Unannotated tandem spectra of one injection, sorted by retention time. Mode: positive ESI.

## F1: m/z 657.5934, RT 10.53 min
mz,intensity
105.068,13
131.084,4
145.104,5
355.301,9
358.311,100
359.314,31
375.337,19
384.327,64
385.328,14
401.354,21
639.583,19
640.597,6
654.483,5
655.491,5

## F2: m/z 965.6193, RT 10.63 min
mz,intensity
190.903,3
307.258,5
683.372,4
685.358,3
905.766,3
965.617,100

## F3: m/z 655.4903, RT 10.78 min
mz,intensity
319.225,11
320.224,2
339.284,3
375.249,11
376.240,2
655.492,100

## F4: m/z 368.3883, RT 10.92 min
mz,intensity
137.056,7
237.109,7
368.389,100

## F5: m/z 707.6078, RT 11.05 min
mz,intensity
705.599,1
707.607,100

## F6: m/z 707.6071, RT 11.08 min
mz,intensity
578.513,1
705.593,8
707.607,100

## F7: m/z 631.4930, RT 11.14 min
mz,intensity
279.233,3
319.222,14
320.233,3
339.286,9
353.266,6
375.248,10
585.535,4
617.515,3
628.764,7
629.092,10
629.424,6
629.477,4
629.559,17
631.494,100

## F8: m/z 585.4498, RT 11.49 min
mz,intensity
237.108,3
529.385,4
585.449,100

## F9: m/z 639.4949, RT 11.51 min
mz,intensity
209.078,3
283.264,13
311.292,9
639.496,100

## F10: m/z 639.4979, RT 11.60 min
mz,intensity
283.263,8
303.226,4
311.294,5
337.275,6
639.496,100

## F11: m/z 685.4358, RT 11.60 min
mz,intensity
683.352,5
685.434,100

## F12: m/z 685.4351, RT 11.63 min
mz,intensity
683.431,5
685.434,100

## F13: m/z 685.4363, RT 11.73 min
mz,intensity
685.294,1
685.436,100

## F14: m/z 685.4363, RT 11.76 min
mz,intensity
685.436,100

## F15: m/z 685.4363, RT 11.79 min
mz,intensity
685.436,100

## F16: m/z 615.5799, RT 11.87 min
mz,intensity
615.578,100

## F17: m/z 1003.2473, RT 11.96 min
mz,intensity
223.062,11
299.061,18
300.063,10
355.067,39
356.069,30
357.067,18
359.026,19
360.029,8
371.099,22
372.100,12
373.098,13
429.090,12
430.091,9
1003.244,100

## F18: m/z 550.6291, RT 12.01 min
mz,intensity
211.093,1
298.346,3
550.629,100

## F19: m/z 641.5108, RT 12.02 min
mz,intensity
101.070,5
283.264,12
311.293,12
312.294,5
638.606,6
641.513,100

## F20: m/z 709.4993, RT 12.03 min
mz,intensity
90.976,4
325.215,3
641.513,100
642.517,46
643.519,12
706.498,3
706.811,3
707.466,4
707.588,4

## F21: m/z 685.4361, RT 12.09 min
mz,intensity
123.041,2
615.494,26
616.497,12
617.505,2
683.434,3
685.434,100

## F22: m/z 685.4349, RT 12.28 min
mz,intensity
685.326,3
685.438,100
685.618,4

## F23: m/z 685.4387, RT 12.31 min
mz,intensity
685.436,100
685.640,3

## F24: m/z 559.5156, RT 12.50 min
mz,intensity
559.372,5
559.413,8
559.517,100

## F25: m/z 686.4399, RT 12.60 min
mz,intensity
90.976,6
617.511,100
618.515,35
619.518,5
683.428,5
686.438,71

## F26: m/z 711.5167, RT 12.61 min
mz,intensity
90.977,7
327.217,2
643.527,100
644.530,55
645.532,15

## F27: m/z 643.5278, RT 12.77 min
mz,intensity
135.116,4
339.291,8
643.528,100

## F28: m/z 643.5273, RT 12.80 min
mz,intensity
339.292,7
643.526,100

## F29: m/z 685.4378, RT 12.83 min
mz,intensity
685.436,100

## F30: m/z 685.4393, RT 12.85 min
mz,intensity
685.435,100

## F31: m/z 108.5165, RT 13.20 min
mz,intensity
57.938,77
71.942,14
74.937,9
87.006,18
88.004,26
90.946,13
92.950,12
97.009,100
99.946,14
101.947,29
102.956,33
106.014,42

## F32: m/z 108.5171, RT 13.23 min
mz,intensity
57.937,53
72.938,35
87.004,69
88.004,21
90.947,52
97.009,52
99.947,100
101.949,25
102.955,20
106.014,24

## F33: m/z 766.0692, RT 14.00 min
mz,intensity
145.046,100
146.054,6
283.068,5
602.025,5
622.029,16
644.011,79
645.016,8
695.973,6
739.968,11
740.971,6

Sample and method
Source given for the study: food metagenome
Acquired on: maXis
Preparation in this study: Standard ethanol extraction of food; C18 reversed-phase UHPLC, Bruker maXis Impact QTOF, positive polarity LC-MS/MS.
Sample: extract: ethanol; material: Cookie_macaroon; method: C18 UHPLC, positive mode, maXis Impact
Project: GFOP - Food - plate26 fruit/veg mixed
